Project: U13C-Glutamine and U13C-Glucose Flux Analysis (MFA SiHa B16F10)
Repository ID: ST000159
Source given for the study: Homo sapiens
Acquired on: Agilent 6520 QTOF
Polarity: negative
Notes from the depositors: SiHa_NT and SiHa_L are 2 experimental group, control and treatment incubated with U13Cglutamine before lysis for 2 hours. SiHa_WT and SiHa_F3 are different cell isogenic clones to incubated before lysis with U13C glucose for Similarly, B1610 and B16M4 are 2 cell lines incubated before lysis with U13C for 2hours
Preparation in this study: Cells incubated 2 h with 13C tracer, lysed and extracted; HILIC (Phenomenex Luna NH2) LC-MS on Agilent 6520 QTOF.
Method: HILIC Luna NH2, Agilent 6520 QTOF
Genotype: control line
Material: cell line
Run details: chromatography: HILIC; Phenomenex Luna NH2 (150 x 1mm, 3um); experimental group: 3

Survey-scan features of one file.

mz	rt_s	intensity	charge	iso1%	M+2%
254.955	1596	1.4e3	-	-	-
285.045	1597	1.8e3	-	-	-
400.861	1597	1.5e3	-	-	-
597.812	1597	1.3e3	-	-	-
434.971	1597	1.2e3	-	-	-
605.999	1598	2.0e3	-	-	-
141.016	1598	2.0e3	-	-	-
1133.981	1598	1.3e3	-	-	-
654.749	1598	1.0e3	-	-	-
1031.978	1599	3.4e3	-	-	-
1033.989	1599	3.2e3	-	-	-
581.808	1599	1.3e3	-	-	-
168.963	1599	1.3e3	-	-	-
908.051	1599	1.1e3	-	-	-
339.896	1600	2.9e3	-	-	-
1030.014	1600	1.7e3	1	62	-
307.079	1600	1.3e3	-	-	-
276.924	1600	1.2e3	-	-	-
514.945	1600	1.2e3	-	-	-
762.764	1600	1.0e3	-	-	-
260.920	1601	2.5e3	-	-	-
212.917	1601	1.2e3	-	-	-
313.898	1601	1.0e3	-	-	-
595.785	1602	2.0e3	-	-	-
639.784	1602	1.9e3	-	-	-
433.294	1602	1.4e3	-	-	-
380.904	1603	2.9e3	1	37	20
554.816	1603	2.3e3	1	36	-
276.879	1604	1.9e3	-	-	-
374.854	1605	1.9e3	-	-	-
270.882	1606	3.4e3	-	-	-
196.906	1606	3.3e3	-	-	-
264.007	1606	1.5e3	-	-	-
330.848	1606	1.1e3	-	-	-
275.881	1607	2.0e3	-	-	-
459.832	1607	1.3e3	-	-	-
276.928	1607	1.1e3	-	-	-
350.862	1608	1.5e3	-	-	-
516.806	1608	1.5e3	-	-	-
413.850	1609	3.6e3	-	-	-
